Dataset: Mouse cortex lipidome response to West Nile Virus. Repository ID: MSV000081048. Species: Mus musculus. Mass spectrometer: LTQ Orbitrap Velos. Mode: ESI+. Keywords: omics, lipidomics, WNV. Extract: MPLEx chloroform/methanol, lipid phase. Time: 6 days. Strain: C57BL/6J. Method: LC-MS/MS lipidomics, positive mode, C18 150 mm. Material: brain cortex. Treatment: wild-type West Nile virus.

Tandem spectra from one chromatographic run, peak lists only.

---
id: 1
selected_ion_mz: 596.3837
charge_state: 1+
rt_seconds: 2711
mz_array: [383.1399, 439.2026, 495.2648, 551.3279]
intensity_array: [13, 100, 45, 7]

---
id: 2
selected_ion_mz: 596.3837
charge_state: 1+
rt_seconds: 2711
mz_array: [322.3687, 378.2605, 468.5293, 550.3184, 551.3762, 552.1960, 561.2603, 591.2310]
intensity_array: [6, 26, 5, 7, 100, 9, 7, 12]

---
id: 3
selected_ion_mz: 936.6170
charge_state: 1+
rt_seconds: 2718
mz_array: [287.9691, 339.2825, 388.3163, 617.4312, 625.7476, 651.6736, 676.4719, 776.7721, 833.6075, 849.5824, 876.9651, 878.4963, 918.6036, 919.7261]
intensity_array: [26, 25, 24, 30, 65, 37, 41, 36, 20, 82, 38, 67, 100, 74]

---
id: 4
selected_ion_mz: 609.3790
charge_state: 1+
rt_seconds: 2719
mz_array: [208.9509, 266.9008, 270.0619, 342.1107, 373.2903, 384.3640, 396.7863, 479.3879, 511.5504, 537.6324, 551.4835, 553.3938, 591.5431, 592.2258]
intensity_array: [14, 18, 4, 11, 9, 16, 37, 13, 22, 17, 45, 61, 100, 29]

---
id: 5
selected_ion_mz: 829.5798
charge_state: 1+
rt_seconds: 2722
mz_array: [90.0921, 132.9945, 178.9713, 184.0729, 185.0758, 219.1736, 291.7159, 320.1745, 397.2868, 447.3427, 450.1554, 479.8090, 742.4569]
intensity_array: [5, 5, 18, 100, 12, 97, 5, 6, 5, 5, 5, 5, 8]

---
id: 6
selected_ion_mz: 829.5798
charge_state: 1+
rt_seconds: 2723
mz_array: [529.3666, 554.1908, 646.6123, 673.8303, 718.7690, 731.2900, 742.4952, 761.8068, 769.3750, 781.3611, 784.6344, 786.3323, 811.8818]
intensity_array: [9, 16, 27, 46, 28, 18, 100, 4, 38, 5, 8, 19, 36]

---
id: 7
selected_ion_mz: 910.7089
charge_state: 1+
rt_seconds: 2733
mz_array: [283.0699, 628.4890, 647.5325, 648.5172, 649.7679, 650.5305, 723.6699, 725.5431, 726.3375, 727.4535, 728.4860, 812.5677, 851.4600, 892.6982]
intensity_array: [7, 3, 3, 18, 14, 24, 3, 100, 3, 13, 3, 5, 12, 4]

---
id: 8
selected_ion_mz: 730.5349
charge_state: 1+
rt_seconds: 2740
mz_array: [184.0456, 185.1296, 190.0297, 296.2719, 334.3479, 337.3154, 476.2561, 512.4955, 547.5402, 548.5194, 552.5338, 601.5441, 684.4834, 713.6669]
intensity_array: [100, 28, 5, 9, 14, 6, 4, 9, 12, 4, 30, 5, 3, 26]

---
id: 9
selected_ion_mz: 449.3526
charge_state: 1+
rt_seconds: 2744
mz_array: [85.1213, 86.0429, 99.0492, 141.0324, 142.0805, 143.1652, 149.0186, 288.9984, 290.1012, 291.0483, 308.1783, 309.2170, 313.2576, 431.4052]
intensity_array: [13, 5, 13, 58, 40, 13, 7, 25, 92, 100, 14, 34, 13, 30]

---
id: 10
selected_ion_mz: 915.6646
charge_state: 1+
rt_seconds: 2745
mz_array: [469.2745, 633.1848, 730.3805, 739.5117, 759.5012, 760.2850, 829.5801, 830.3831, 856.4692, 857.3397, 879.6649, 885.4843, 897.5536, 915.6542]
intensity_array: [100, 3, 8, 4, 4, 2, 4, 3, 5, 2, 3, 3, 11, 56]

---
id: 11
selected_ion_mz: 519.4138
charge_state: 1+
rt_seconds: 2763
mz_array: [245.2828, 309.2896, 313.2232, 378.2099, 385.0460, 389.3015, 437.5336, 445.5034, 459.3971, 474.3636, 477.4487, 501.3876, 502.4516, 503.1708]
intensity_array: [10, 9, 9, 9, 9, 10, 8, 27, 27, 40, 14, 100, 32, 13]

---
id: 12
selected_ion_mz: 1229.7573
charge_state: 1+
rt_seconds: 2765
mz_array: [462.3718, 602.3732, 607.2799, 660.2334, 901.5441, 919.7795, 1055.5692, 1058.4735, 1121.7719, 1142.2886, 1171.4769, 1186.0662, 1197.8805, 1211.9679]
intensity_array: [24, 32, 32, 19, 22, 23, 20, 44, 34, 39, 25, 29, 31, 100]
